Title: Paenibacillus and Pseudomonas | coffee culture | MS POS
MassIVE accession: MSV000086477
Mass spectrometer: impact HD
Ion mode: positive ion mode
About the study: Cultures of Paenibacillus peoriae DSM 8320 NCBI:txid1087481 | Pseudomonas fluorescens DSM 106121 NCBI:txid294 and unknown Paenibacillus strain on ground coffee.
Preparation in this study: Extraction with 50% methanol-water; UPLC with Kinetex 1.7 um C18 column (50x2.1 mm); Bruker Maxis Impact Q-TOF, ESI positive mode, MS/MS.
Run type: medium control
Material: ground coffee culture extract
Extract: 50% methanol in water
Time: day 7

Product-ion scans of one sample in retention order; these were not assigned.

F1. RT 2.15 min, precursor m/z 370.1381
86.0492 = 23, 119.0087 = 34, 138.0293 = 22, 144.9926 = 50, 147.0086 = 999, 147.0418 = 24, 148.0126 = 109, 163.0069 = 50, 176.0407 = 49, 177.0240 = 100, 177.0717 = 24, 195.0594 = 197, 196.0620 = 26, 197.1008 = 46, 208.0705 = 129, 368.1043 = 20, 368.1472 = 27

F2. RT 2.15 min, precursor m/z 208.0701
91.0077 = 282, 110.0171 = 237, 119.0087 = 734, 134.0220 = 253, 136.0370 = 195, 138.0177 = 463, 146.0242 = 249, 147.0086 = 999, 147.0321 = 220, 148.0403 = 291, 151.0277 = 296, 160.0443 = 312, 162.0577 = 218, 178.0566 = 196, 190.0565 = 181, 206.0550 = 177, 206.0927 = 212, 208.0691 = 175

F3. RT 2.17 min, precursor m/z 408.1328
138.0292 = 59, 166.0139 = 31, 194.0514 = 29, 195.0597 = 999, 196.0626 = 90, 201.0428 = 21, 204.0351 = 51, 210.0512 = 36, 216.0381 = 36, 217.0443 = 156, 223.0433 = 30, 232.0489 = 400, 235.0560 = 35, 241.0552 = 616, 242.0580 = 36, 287.0497 = 37, 320.0918 = 222, 406.1746 = 82

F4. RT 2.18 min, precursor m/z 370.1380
86.0486 = 40, 90.0078 = 24, 119.0087 = 30, 138.0287 = 39, 144.9924 = 73, 147.0087 = 999, 147.0413 = 38, 148.0127 = 130, 163.0061 = 40, 176.0401 = 62, 177.0241 = 132, 177.0719 = 24, 190.0563 = 32, 195.0593 = 279, 196.0632 = 37, 197.1008 = 92, 208.0708 = 138, 368.1405 = 37

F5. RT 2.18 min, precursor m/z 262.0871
98.9305 = 166, 108.0015 = 999, 109.0093 = 204, 120.0402 = 147, 160.0426 = 154, 176.0410 = 171, 188.0778 = 213, 200.0417 = 129, 202.0599 = 177, 214.0614 = 148, 216.0755 = 271, 218.0920 = 152, 244.0746 = 171, 245.0468 = 192, 260.0713 = 430, 260.1078 = 294, 260.1462 = 129, 262.0876 = 427

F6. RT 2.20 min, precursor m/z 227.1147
120.0404 = 149, 121.0364 = 130, 134.0455 = 156, 135.0547 = 137, 136.0624 = 526, 137.0699 = 774, 147.0558 = 97, 148.0644 = 279, 149.0723 = 999, 150.0751 = 112, 161.0748 = 379, 163.0909 = 749, 165.0693 = 145, 179.0880 = 132, 191.0895 = 554, 209.1020 = 161, 215.0698 = 207, 227.1142 = 228

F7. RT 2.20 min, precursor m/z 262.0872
108.0017 = 999, 109.0081 = 239, 120.0404 = 401, 148.0402 = 186, 160.0428 = 206, 163.0067 = 247, 176.0398 = 200, 188.0409 = 225, 188.0790 = 278, 200.0436 = 231, 202.0593 = 235, 216.0763 = 266, 218.0930 = 270, 245.0468 = 256, 260.0724 = 797, 260.1077 = 613, 260.1423 = 236, 262.0885 = 506

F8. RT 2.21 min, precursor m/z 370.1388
83.9959 = 39, 86.0493 = 77, 90.0083 = 43, 138.0291 = 77, 144.9925 = 153, 147.0087 = 999, 147.0411 = 95, 148.0129 = 100, 163.0069 = 80, 176.0405 = 104, 177.0242 = 229, 177.0709 = 51, 190.0577 = 45, 195.0594 = 454, 197.1003 = 158, 208.0713 = 116, 223.0831 = 52, 368.1379 = 108

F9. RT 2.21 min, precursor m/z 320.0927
95.9985 = 288, 187.0700 = 89, 190.0580 = 117, 195.0599 = 380, 202.0602 = 88, 225.1332 = 87, 258.0939 = 154, 272.1102 = 93, 274.1254 = 121, 300.1060 = 255, 301.1069 = 97, 302.0858 = 180, 302.1203 = 146, 304.1050 = 131, 304.1309 = 117, 318.0844 = 192, 318.1205 = 999, 318.1538 = 966

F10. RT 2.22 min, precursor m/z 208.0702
110.0171 = 312, 119.0078 = 617, 122.0194 = 300, 138.0182 = 400, 146.0259 = 416, 147.0082 = 999, 148.0417 = 355, 150.0556 = 385, 160.0432 = 570, 162.0578 = 465, 163.0902 = 313, 164.0382 = 354, 164.0765 = 475, 178.0554 = 343, 190.0580 = 415, 206.0536 = 679, 206.0893 = 514, 208.0703 = 555

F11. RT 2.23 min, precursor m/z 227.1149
121.0362 = 143, 122.0450 = 117, 134.0466 = 141, 135.0535 = 140, 136.0627 = 497, 137.0701 = 912, 147.0571 = 138, 148.0648 = 297, 149.0720 = 999, 161.0749 = 331, 163.0906 = 799, 165.0699 = 156, 179.0880 = 165, 191.0893 = 512, 209.1021 = 165, 214.0613 = 122, 215.0679 = 272, 227.1142 = 307

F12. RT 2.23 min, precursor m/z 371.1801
86.0490 = 116, 129.0266 = 117, 144.9931 = 247, 147.0091 = 999, 147.0414 = 202, 148.0128 = 103, 163.0059 = 85, 176.0412 = 132, 177.0244 = 391, 177.0727 = 73, 190.0587 = 74, 195.0598 = 562, 196.0612 = 68, 197.1002 = 272, 208.0703 = 139, 223.0831 = 89, 225.0980 = 75, 369.1417 = 98

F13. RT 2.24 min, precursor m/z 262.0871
98.9309 = 390, 108.0016 = 881, 120.0406 = 718, 146.0238 = 314, 152.0370 = 339, 160.0429 = 379, 162.0576 = 340, 176.0403 = 317, 188.0770 = 338, 202.0581 = 321, 214.0622 = 329, 216.0758 = 502, 218.0914 = 294, 245.0462 = 347, 260.0723 = 960, 260.1071 = 999, 260.1430 = 311, 262.0885 = 659

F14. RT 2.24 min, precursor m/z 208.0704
119.0079 = 707, 120.0400 = 604, 122.0200 = 668, 134.0226 = 618, 136.0393 = 698, 138.0175 = 598, 146.0249 = 726, 147.0087 = 893, 148.0404 = 586, 150.0559 = 622, 160.0434 = 847, 162.0581 = 717, 164.0388 = 734, 164.0752 = 983, 190.0570 = 529, 206.0530 = 645, 206.0901 = 999, 208.0711 = 638

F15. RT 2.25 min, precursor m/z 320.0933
95.9988 = 145, 159.0783 = 101, 187.0705 = 142, 190.0581 = 141, 195.0603 = 344, 204.0764 = 92, 225.1353 = 99, 272.1070 = 112, 274.0920 = 97, 276.1072 = 113, 300.0719 = 99, 300.1052 = 201, 301.1107 = 94, 302.0902 = 100, 302.1205 = 111, 304.1035 = 102, 318.1208 = 999, 318.1521 = 787

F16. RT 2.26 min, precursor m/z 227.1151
120.0407 = 296, 121.0329 = 188, 134.0468 = 188, 135.0515 = 267, 136.0626 = 603, 137.0705 = 999, 148.0646 = 282, 149.0721 = 852, 161.0751 = 360, 163.0905 = 848, 165.0694 = 184, 179.0892 = 188, 191.0897 = 534, 209.1003 = 198, 213.0545 = 266, 215.0328 = 337, 215.0680 = 411, 227.1118 = 230

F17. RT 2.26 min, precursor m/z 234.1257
108.0014 = 367, 122.0202 = 547, 134.0221 = 249, 146.0246 = 304, 148.0405 = 327, 160.0431 = 330, 162.0585 = 302, 172.0446 = 257, 175.0456 = 253, 176.0758 = 269, 186.0628 = 276, 188.0419 = 258, 190.0565 = 318, 216.0772 = 246, 217.0476 = 461, 232.0744 = 999, 232.1102 = 681, 234.1254 = 710

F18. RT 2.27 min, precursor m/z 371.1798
83.9963 = 115, 86.0490 = 224, 129.0280 = 212, 138.0286 = 129, 144.9930 = 204, 147.0089 = 965, 147.0418 = 210, 148.0154 = 102, 163.0063 = 133, 176.0390 = 121, 177.0242 = 386, 177.0713 = 207, 195.0595 = 999, 197.1013 = 427, 208.0709 = 154, 223.0823 = 202, 369.1363 = 171, 369.1614 = 122

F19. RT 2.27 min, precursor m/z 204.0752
80.9845 = 206, 108.0020 = 185, 130.0274 = 151, 133.0161 = 141, 134.0230 = 169, 145.0410 = 133, 146.0259 = 192, 147.0317 = 134, 148.0396 = 161, 159.0345 = 147, 159.0596 = 137, 160.0424 = 343, 161.0466 = 136, 173.0517 = 131, 174.0604 = 171, 176.0394 = 637, 202.0604 = 481, 204.0757 = 999

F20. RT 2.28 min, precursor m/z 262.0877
98.9307 = 193, 108.0020 = 340, 120.0404 = 406, 136.0382 = 150, 150.0558 = 158, 152.0363 = 999, 160.0433 = 230, 188.0422 = 158, 200.0433 = 206, 202.0603 = 217, 204.0735 = 161, 214.0611 = 188, 216.0764 = 336, 218.0908 = 207, 244.0748 = 185, 260.0711 = 384, 260.1084 = 662, 262.0859 = 333

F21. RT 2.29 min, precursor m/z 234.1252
109.0102 = 212, 122.0205 = 538, 134.0228 = 200, 136.0392 = 286, 146.0243 = 304, 147.0329 = 214, 148.0409 = 295, 160.0427 = 430, 161.0485 = 254, 162.0579 = 277, 174.0608 = 230, 176.0415 = 200, 188.0417 = 238, 190.0576 = 239, 217.0495 = 261, 232.0730 = 999, 232.1102 = 594, 234.1252 = 639

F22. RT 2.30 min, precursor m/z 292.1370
80.9848 = 276, 95.9993 = 370, 96.0349 = 357, 98.0511 = 587, 134.0223 = 196, 136.0387 = 361, 162.0587 = 219, 164.0394 = 223, 174.0617 = 260, 176.0413 = 205, 230.0581 = 291, 244.0759 = 203, 246.0918 = 332, 247.1230 = 267, 290.0862 = 389, 290.1216 = 999, 290.1571 = 561, 292.1376 = 984

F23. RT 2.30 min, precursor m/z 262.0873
98.9314 = 123, 108.0022 = 136, 120.0406 = 246, 134.0223 = 158, 136.0384 = 111, 148.0405 = 125, 152.0361 = 999, 153.0404 = 93, 174.0595 = 113, 188.0431 = 154, 202.0585 = 143, 204.0753 = 98, 216.0765 = 124, 218.0908 = 104, 260.0710 = 207, 260.1083 = 466, 260.1406 = 124, 262.0872 = 231

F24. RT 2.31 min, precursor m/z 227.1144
80.0008 = 248, 120.0397 = 380, 134.0223 = 235, 136.0619 = 338, 137.0697 = 639, 149.0724 = 537, 158.0613 = 247, 161.0742 = 239, 163.0900 = 458, 179.0890 = 278, 185.0789 = 239, 187.0635 = 279, 191.0898 = 235, 200.0430 = 223, 212.0424 = 198, 213.0513 = 335, 215.0323 = 999, 215.0679 = 478

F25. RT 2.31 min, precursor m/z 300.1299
80.9845 = 275, 86.0488 = 138, 107.0291 = 227, 120.0411 = 183, 137.0226 = 170, 148.0408 = 136, 164.0378 = 149, 164.0754 = 363, 176.0409 = 168, 214.0626 = 136, 220.0936 = 186, 228.0755 = 175, 255.0948 = 153, 256.0780 = 183, 282.0939 = 188, 298.0908 = 434, 298.1294 = 608, 300.1268 = 999

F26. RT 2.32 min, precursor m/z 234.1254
108.0015 = 303, 120.0401 = 313, 122.0199 = 554, 134.0228 = 334, 136.0394 = 327, 137.0220 = 414, 148.0407 = 461, 160.0431 = 688, 161.0506 = 364, 162.0590 = 379, 174.0594 = 351, 186.0616 = 350, 188.0424 = 385, 188.0786 = 332, 190.0574 = 313, 232.0730 = 999, 232.1108 = 846, 234.1255 = 774

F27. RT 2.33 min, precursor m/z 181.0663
80.9841 = 45, 105.0265 = 44, 107.0177 = 97, 108.0252 = 159, 109.0333 = 110, 121.0357 = 75, 122.0449 = 49, 124.0362 = 30, 125.0318 = 88, 135.0093 = 41, 135.0544 = 999, 136.0379 = 71, 136.0573 = 37, 163.0070 = 39, 163.0575 = 44, 164.0373 = 31, 179.0950 = 37, 181.0671 = 33

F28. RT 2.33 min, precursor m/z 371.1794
86.0490 = 140, 129.0290 = 78, 129.0645 = 92, 138.0296 = 159, 147.0087 = 766, 148.0153 = 75, 176.0394 = 75, 177.0255 = 83, 177.0719 = 100, 178.0559 = 81, 195.0601 = 999, 196.0616 = 104, 197.1008 = 249, 208.0705 = 107, 223.0831 = 141, 354.1219 = 71, 369.1371 = 136, 369.1681 = 107

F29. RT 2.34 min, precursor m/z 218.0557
134.0225 = 212, 144.0450 = 273, 146.0252 = 383, 147.0324 = 227, 148.0395 = 222, 159.0345 = 449, 160.0424 = 382, 162.0591 = 261, 172.0448 = 484, 173.0457 = 181, 174.0602 = 323, 175.0573 = 172, 200.0418 = 210, 201.0520 = 192, 202.0599 = 288, 216.0769 = 999, 216.1117 = 182, 218.0564 = 595

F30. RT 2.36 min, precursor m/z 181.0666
80.0003 = 34, 105.0267 = 26, 107.0164 = 85, 108.0258 = 125, 109.0328 = 85, 110.0161 = 25, 111.0130 = 37, 120.0280 = 43, 121.0360 = 110, 122.0451 = 65, 125.0323 = 68, 133.0379 = 25, 135.0544 = 999, 136.0566 = 85, 154.0522 = 32, 163.0537 = 42, 164.0390 = 31, 181.0657 = 36

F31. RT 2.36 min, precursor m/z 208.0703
122.0202 = 999, 123.0254 = 137, 133.0150 = 100, 134.0226 = 184, 146.0253 = 189, 147.0318 = 218, 148.0403 = 132, 150.0551 = 88, 151.0282 = 207, 152.0364 = 227, 160.0430 = 157, 161.0492 = 88, 162.0585 = 317, 164.0385 = 124, 164.0738 = 165, 190.0580 = 113, 206.0917 = 136, 208.0705 = 974

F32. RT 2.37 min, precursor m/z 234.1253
120.0409 = 267, 122.0199 = 303, 132.0428 = 197, 134.0229 = 239, 144.0445 = 209, 146.0244 = 205, 148.0403 = 435, 156.0309 = 198, 160.0427 = 333, 161.0500 = 364, 162.0577 = 316, 174.0594 = 232, 186.0630 = 316, 188.0425 = 255, 188.0783 = 220, 232.0735 = 872, 232.1106 = 999, 234.1263 = 381

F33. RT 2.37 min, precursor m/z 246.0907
136.0378 = 108, 144.0453 = 199, 158.0629 = 219, 172.0448 = 117, 184.0471 = 121, 186.0625 = 577, 187.0689 = 328, 188.0426 = 124, 200.0792 = 130, 202.0587 = 145, 214.0610 = 492, 228.0780 = 106, 229.0859 = 406, 230.0567 = 271, 230.0902 = 121, 244.0740 = 275, 244.1110 = 519, 246.0911 = 999

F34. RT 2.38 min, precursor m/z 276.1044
108.0021 = 334, 120.0403 = 559, 134.0216 = 252, 148.0398 = 225, 160.0432 = 259, 162.0582 = 246, 186.0606 = 303, 187.0678 = 279, 196.0603 = 227, 216.0770 = 374, 228.0767 = 231, 230.0568 = 232, 230.0950 = 391, 233.1423 = 287, 258.0920 = 474, 274.0890 = 657, 274.1240 = 999, 276.1054 = 716

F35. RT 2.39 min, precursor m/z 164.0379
95.9998 = 366, 106.0218 = 251, 108.0028 = 154, 118.0234 = 190, 120.0040 = 294, 121.0111 = 192, 122.0209 = 174, 126.9871 = 358, 133.0148 = 444, 134.0228 = 627, 136.0393 = 526, 146.0245 = 517, 147.0331 = 178, 148.0401 = 151, 149.0113 = 268, 162.0220 = 726, 162.0582 = 196, 164.0381 = 999

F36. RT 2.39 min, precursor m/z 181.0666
80.0012 = 34, 80.9855 = 44, 91.0074 = 46, 105.0275 = 35, 107.0178 = 95, 108.0256 = 72, 109.0339 = 49, 120.0275 = 60, 121.0353 = 122, 122.0197 = 43, 122.0436 = 102, 124.0002 = 37, 125.0298 = 58, 133.0402 = 40, 135.0543 = 999, 136.0604 = 118, 163.0559 = 71, 181.0692 = 63

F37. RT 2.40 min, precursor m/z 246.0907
120.0400 = 109, 137.0229 = 105, 144.0452 = 158, 146.0611 = 116, 158.0627 = 148, 160.0434 = 111, 186.0619 = 346, 187.0674 = 259, 188.0422 = 136, 200.0804 = 136, 202.0593 = 107, 214.0604 = 576, 229.0858 = 464, 230.0579 = 218, 230.0908 = 106, 244.0744 = 301, 244.1112 = 484, 246.0909 = 999

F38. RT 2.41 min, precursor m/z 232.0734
120.0398 = 116, 122.0205 = 152, 144.0448 = 149, 148.0414 = 330, 160.0427 = 192, 162.0589 = 160, 172.0447 = 146, 173.0519 = 108, 174.0597 = 142, 186.0624 = 330, 188.0425 = 149, 188.0757 = 121, 214.0615 = 118, 215.0685 = 204, 217.0471 = 120, 230.0589 = 132, 230.0948 = 443, 232.0736 = 999

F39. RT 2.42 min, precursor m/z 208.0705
122.0203 = 999, 123.0262 = 116, 133.0153 = 69, 134.0222 = 209, 136.0397 = 87, 146.0243 = 163, 147.0324 = 214, 148.0401 = 84, 150.0565 = 111, 151.0283 = 209, 152.0357 = 163, 160.0433 = 91, 162.0582 = 265, 164.0386 = 69, 164.0745 = 73, 190.0581 = 71, 206.0906 = 96, 208.0707 = 826

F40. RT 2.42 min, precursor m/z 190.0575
80.9849 = 125, 95.0039 = 109, 107.0301 = 248, 109.0099 = 142, 122.0202 = 294, 133.0144 = 170, 144.0450 = 705, 145.0494 = 139, 146.0250 = 233, 147.0321 = 171, 148.0405 = 129, 160.0427 = 198, 162.0580 = 120, 165.0219 = 106, 172.0452 = 129, 187.0697 = 105, 188.0783 = 971, 190.0575 = 999

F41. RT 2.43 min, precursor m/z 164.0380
95.9986 = 396, 108.0021 = 200, 117.0174 = 192, 120.0041 = 174, 121.0364 = 291, 122.0197 = 236, 122.0447 = 253, 133.0150 = 246, 134.0219 = 942, 136.0382 = 660, 146.0245 = 701, 146.0612 = 230, 147.0324 = 200, 149.0125 = 251, 149.0727 = 182, 162.0224 = 325, 162.0586 = 193, 164.0383 = 999

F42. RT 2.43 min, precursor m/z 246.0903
108.0019 = 297, 120.0407 = 208, 123.0046 = 257, 136.0390 = 273, 137.0233 = 177, 160.0427 = 153, 186.0623 = 434, 187.0674 = 212, 200.0791 = 219, 202.0611 = 187, 214.0605 = 784, 228.0422 = 150, 229.0855 = 551, 230.0925 = 154, 231.0649 = 207, 244.0748 = 529, 244.1115 = 706, 246.0912 = 999

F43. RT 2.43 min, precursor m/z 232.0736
120.0403 = 221, 148.0403 = 396, 158.0639 = 194, 160.0428 = 361, 162.0583 = 195, 174.0598 = 216, 186.0619 = 296, 188.0427 = 249, 188.0773 = 230, 189.0489 = 217, 190.0584 = 232, 215.0328 = 521, 215.0669 = 258, 216.0746 = 199, 217.0475 = 262, 230.0583 = 390, 230.0939 = 793, 232.0738 = 999

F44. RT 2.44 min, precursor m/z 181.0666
91.0079 = 48, 94.0196 = 52, 105.0263 = 64, 107.0162 = 66, 108.0283 = 53, 120.0285 = 77, 121.0359 = 116, 122.0201 = 62, 122.0432 = 225, 125.0328 = 54, 133.0377 = 53, 135.0546 = 999, 136.0614 = 256, 150.0575 = 66, 163.0567 = 80, 179.0586 = 50, 179.0925 = 57, 181.0661 = 105

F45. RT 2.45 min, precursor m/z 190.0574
80.0006 = 113, 95.0036 = 141, 107.0296 = 244, 108.0017 = 229, 122.0199 = 144, 133.0141 = 295, 134.0224 = 120, 144.0449 = 723, 145.0491 = 196, 146.0246 = 459, 147.0321 = 404, 148.0405 = 257, 160.0434 = 124, 162.0583 = 165, 165.0221 = 221, 172.0448 = 154, 188.0784 = 999, 190.0576 = 636

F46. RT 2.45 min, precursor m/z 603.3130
70.0131 = 57, 136.0383 = 105, 147.0415 = 163, 169.1021 = 122, 197.1009 = 207, 198.1035 = 31, 227.0798 = 40, 233.1063 = 63, 244.1073 = 999, 245.1097 = 124, 261.1027 = 64, 360.1799 = 41, 407.1834 = 103, 504.2394 = 76, 600.2270 = 35, 600.2603 = 36, 601.2357 = 42, 603.3129 = 207

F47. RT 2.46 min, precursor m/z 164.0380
94.0197 = 172, 95.9990 = 277, 108.0269 = 233, 120.0049 = 213, 121.0361 = 948, 122.0208 = 310, 122.0444 = 999, 132.0314 = 175, 134.0223 = 513, 136.0383 = 243, 146.0243 = 459, 146.0602 = 172, 147.0328 = 223, 147.0571 = 265, 148.0404 = 216, 162.0227 = 221, 162.0587 = 180, 164.0381 = 572

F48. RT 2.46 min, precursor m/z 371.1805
83.9964 = 138, 86.0488 = 278, 110.0282 = 130, 129.0273 = 152, 132.0651 = 186, 135.0064 = 153, 143.0824 = 144, 144.9924 = 489, 147.0405 = 198, 155.0475 = 205, 163.0069 = 999, 176.0411 = 141, 177.0244 = 834, 178.0560 = 168, 195.0594 = 204, 197.1009 = 401, 369.1390 = 243, 369.1683 = 189

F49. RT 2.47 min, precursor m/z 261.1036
120.0405 = 999, 136.0382 = 437, 144.0446 = 322, 150.0563 = 762, 152.0355 = 628, 160.0426 = 374, 170.0348 = 327, 172.0446 = 359, 174.0609 = 401, 188.0757 = 316, 201.0795 = 317, 202.0590 = 647, 214.0612 = 323, 216.0780 = 453, 244.0728 = 380, 259.0925 = 571, 259.1247 = 787, 261.1058 = 649

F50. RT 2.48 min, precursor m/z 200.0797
79.0052 = 109, 95.0026 = 21, 95.9989 = 47, 98.9298 = 25, 103.0104 = 179, 105.0021 = 30, 105.0265 = 999, 106.0295 = 70, 130.0262 = 20, 144.0457 = 20, 157.0448 = 20, 160.0423 = 20, 174.0599 = 20, 183.0388 = 29, 184.0446 = 37, 185.0441 = 23, 198.0269 = 26, 200.0800 = 163

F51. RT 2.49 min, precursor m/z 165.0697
80.0004 = 67, 94.0199 = 86, 95.9991 = 121, 107.0187 = 129, 108.0257 = 199, 120.0407 = 94, 121.0359 = 999, 122.0208 = 110, 122.0437 = 967, 123.0490 = 86, 126.0039 = 66, 132.0302 = 147, 133.0373 = 85, 136.0387 = 101, 147.0563 = 116, 148.0407 = 89, 163.0911 = 192, 165.0710 = 171

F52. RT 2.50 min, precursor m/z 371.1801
83.9961 = 100, 86.0487 = 203, 116.9926 = 143, 129.0273 = 98, 132.0631 = 164, 135.0073 = 108, 143.0818 = 108, 144.9930 = 634, 147.0420 = 139, 149.0255 = 92, 155.0482 = 152, 163.0067 = 999, 164.0099 = 89, 177.0239 = 994, 183.0459 = 103, 197.1011 = 280, 369.1380 = 130, 369.1653 = 152

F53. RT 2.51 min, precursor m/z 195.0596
83.0117 = 60, 108.9969 = 40, 110.0292 = 238, 123.0031 = 144, 135.0542 = 37, 138.0295 = 999, 139.0323 = 67, 147.0566 = 73, 149.0719 = 23, 152.0458 = 23, 176.0769 = 56, 195.0600 = 310

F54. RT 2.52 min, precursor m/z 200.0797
79.0048 = 113, 103.0105 = 173, 105.0013 = 28, 105.0267 = 999, 106.0305 = 81, 184.0457 = 24, 200.0801 = 122

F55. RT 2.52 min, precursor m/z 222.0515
108.0013 = 60, 120.0050 = 78, 120.0395 = 71, 122.0201 = 153, 133.0148 = 526, 134.0216 = 235, 144.0450 = 113, 146.0251 = 115, 147.0321 = 65, 148.0045 = 69, 148.0410 = 999, 149.0437 = 83, 158.0269 = 184, 174.0603 = 65, 176.0404 = 622, 176.0767 = 53, 177.0439 = 55, 220.0720 = 50

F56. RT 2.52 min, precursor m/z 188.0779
80.9844 = 63, 94.0191 = 67, 95.0034 = 97, 107.0299 = 212, 122.0202 = 63, 130.0267 = 74, 131.0349 = 58, 132.0430 = 109, 144.0449 = 668, 145.0488 = 121, 146.0249 = 72, 147.0326 = 100, 160.0425 = 112, 161.0500 = 110, 162.0588 = 77, 172.0455 = 88, 173.0529 = 74, 188.0782 = 999

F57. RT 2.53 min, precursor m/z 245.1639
83.9962 = 261, 86.0493 = 326, 108.0017 = 999, 122.0206 = 617, 122.0568 = 215, 134.0228 = 196, 136.0384 = 200, 150.0565 = 250, 158.0627 = 207, 160.0430 = 213, 186.0614 = 345, 187.0686 = 243, 188.0413 = 200, 202.0607 = 208, 214.0619 = 490, 229.0851 = 388, 231.0648 = 272, 243.0941 = 306

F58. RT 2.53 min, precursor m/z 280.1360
116.9931 = 60, 120.0405 = 22, 144.9930 = 358, 145.9971 = 35, 149.0256 = 48, 177.0244 = 532, 178.0287 = 56, 206.0311 = 90, 221.0565 = 999, 222.0592 = 116, 278.1216 = 26, 280.1341 = 22

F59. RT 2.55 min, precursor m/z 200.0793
79.0050 = 105, 95.0030 = 27, 98.9302 = 26, 103.0103 = 185, 105.0009 = 29, 105.0265 = 999, 106.0295 = 69, 130.0274 = 25, 144.0443 = 40, 157.0532 = 33, 158.0626 = 25, 172.0807 = 27, 174.0597 = 30, 184.0455 = 35, 185.0487 = 28, 187.0699 = 146, 198.0644 = 41, 200.0802 = 163

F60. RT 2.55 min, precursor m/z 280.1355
108.0022 = 25, 116.9920 = 72, 120.0406 = 40, 121.0464 = 31, 124.0465 = 24, 144.9927 = 413, 145.9961 = 38, 149.0261 = 61, 177.0242 = 529, 178.0277 = 61, 206.0309 = 100, 221.0563 = 999, 222.0601 = 118, 223.0626 = 28, 232.0737 = 31, 278.1176 = 37, 278.1571 = 29, 280.1335 = 27

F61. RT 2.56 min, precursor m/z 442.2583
70.0135 = 341, 86.0485 = 314, 110.0286 = 135, 120.0403 = 144, 127.0471 = 392, 129.0634 = 168, 155.0476 = 999, 163.0058 = 173, 169.1025 = 967, 171.0818 = 153, 197.1015 = 395, 226.1311 = 213, 254.1299 = 245, 272.1422 = 537, 273.1448 = 133, 329.1671 = 258, 439.1823 = 164, 440.1673 = 659

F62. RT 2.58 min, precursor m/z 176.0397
80.9846 = 999, 88.9919 = 368, 108.0017 = 167, 116.9924 = 230, 130.0264 = 235, 133.0139 = 385, 133.0370 = 179, 133.9988 = 178, 134.0227 = 345, 145.0405 = 273, 146.0235 = 185, 147.0330 = 267, 148.0404 = 420, 149.0240 = 178, 159.0583 = 307, 160.0659 = 431, 174.0607 = 264, 176.0400 = 463

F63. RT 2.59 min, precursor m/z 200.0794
79.0044 = 93, 103.0101 = 175, 105.0267 = 999, 106.0282 = 110, 120.0408 = 83, 130.0278 = 65, 144.0461 = 89, 157.0549 = 65, 158.0622 = 69, 160.0429 = 72, 174.0611 = 93, 183.0386 = 68, 184.0465 = 65, 186.0603 = 73, 187.0703 = 309, 198.0268 = 65, 198.0638 = 94, 200.0797 = 419

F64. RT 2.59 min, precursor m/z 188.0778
95.0035 = 81, 107.0303 = 206, 130.0263 = 54, 131.0352 = 53, 132.0423 = 50, 144.0448 = 610, 145.0501 = 120, 146.0252 = 99, 147.0320 = 99, 148.0409 = 52, 158.0628 = 66, 160.0426 = 103, 161.0494 = 109, 162.0588 = 83, 172.0441 = 90, 173.0519 = 76, 186.0613 = 51, 188.0782 = 999

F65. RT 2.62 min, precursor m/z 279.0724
86.0487 = 78, 92.0033 = 182, 108.0017 = 590, 120.0406 = 264, 122.0300 = 61, 124.0474 = 999, 125.0498 = 59, 144.9928 = 138, 155.9774 = 388, 166.0546 = 61, 177.0234 = 190, 186.0036 = 154, 204.0170 = 497, 204.0757 = 54, 213.0883 = 171, 221.0564 = 309, 277.1396 = 72, 279.0739 = 102

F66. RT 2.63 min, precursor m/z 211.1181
70.0136 = 235, 86.0493 = 174, 98.0149 = 262, 114.0498 = 154, 120.0411 = 98, 138.0909 = 298, 149.0719 = 125, 150.0197 = 93, 153.0306 = 167, 154.0394 = 999, 155.0439 = 107, 155.1207 = 113, 161.0743 = 163, 164.0374 = 115, 167.0347 = 79, 183.1192 = 246, 185.0423 = 112, 211.1183 = 395

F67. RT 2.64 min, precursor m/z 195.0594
83.0118 = 68, 91.0077 = 56, 108.9982 = 44, 110.0287 = 208, 120.9889 = 28, 123.0028 = 132, 134.0219 = 20, 138.0294 = 999, 139.0325 = 64, 147.0094 = 22, 193.0211 = 324, 195.0598 = 295

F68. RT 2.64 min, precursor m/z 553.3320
70.0135 = 46, 130.0116 = 35, 147.0412 = 201, 169.1022 = 36, 183.1195 = 145, 184.1227 = 23, 197.1006 = 28, 211.1185 = 278, 212.1213 = 30, 227.0799 = 44, 244.1071 = 999, 245.1104 = 125, 310.1966 = 41, 343.1851 = 38, 440.2443 = 22, 551.2346 = 23, 551.3255 = 28, 553.3322 = 116

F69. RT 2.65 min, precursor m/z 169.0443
108.9867 = 12, 115.0130 = 225, 116.0150 = 28, 121.0357 = 12, 123.0530 = 8, 133.0379 = 10, 134.0471 = 15, 136.0626 = 9, 137.0703 = 12, 138.9849 = 12, 140.0124 = 18, 141.0208 = 204, 142.0278 = 132, 143.0325 = 17, 149.0728 = 23, 152.0181 = 8, 167.0266 = 9, 169.0444 = 999

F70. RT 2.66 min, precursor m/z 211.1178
70.0130 = 582, 114.0499 = 468, 121.0371 = 321, 122.0441 = 208, 123.9996 = 223, 135.0546 = 312, 136.0628 = 999, 137.0702 = 991, 138.0913 = 560, 145.0410 = 275, 149.0725 = 361, 154.0393 = 717, 159.0586 = 209, 160.0661 = 509, 175.0928 = 400, 183.1196 = 285, 193.1052 = 429, 211.1181 = 953

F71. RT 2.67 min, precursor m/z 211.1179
70.0132 = 699, 71.9930 = 149, 98.0153 = 134, 114.0497 = 579, 121.0368 = 197, 135.0548 = 218, 136.0624 = 709, 137.0704 = 830, 138.0905 = 581, 145.0398 = 148, 149.0726 = 279, 150.0800 = 132, 154.0395 = 707, 160.0665 = 404, 175.0913 = 333, 183.1203 = 277, 193.1052 = 264, 211.1182 = 999

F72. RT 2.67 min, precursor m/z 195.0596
83.0118 = 50, 107.0173 = 38, 108.9970 = 41, 110.0289 = 232, 121.0358 = 58, 122.0442 = 69, 123.0028 = 117, 123.0519 = 115, 135.0538 = 44, 136.0639 = 30, 137.0334 = 32, 138.0293 = 999, 139.0328 = 64, 148.0416 = 28, 149.0725 = 435, 150.0761 = 34, 193.0217 = 57, 195.0596 = 300

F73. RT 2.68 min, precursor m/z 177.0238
80.9847 = 383, 88.9915 = 441, 110.0176 = 892, 116.9934 = 401, 120.0405 = 433, 132.0407 = 401, 133.0140 = 732, 134.0224 = 751, 145.0406 = 547, 147.0324 = 841, 148.0409 = 973, 149.0720 = 424, 159.0582 = 811, 160.0437 = 521, 160.0659 = 999, 162.0576 = 506, 175.0930 = 734, 177.0253 = 785

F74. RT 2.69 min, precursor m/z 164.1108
88.9923 = 79, 92.0031 = 95, 106.0220 = 136, 107.0298 = 999, 108.0372 = 205, 120.0041 = 139, 120.0404 = 361, 121.0429 = 80, 125.0075 = 66, 126.9879 = 92, 133.0166 = 112, 134.0221 = 197, 136.0380 = 89, 146.0249 = 111, 149.0125 = 112, 162.0220 = 69, 162.0578 = 69, 164.1110 = 692
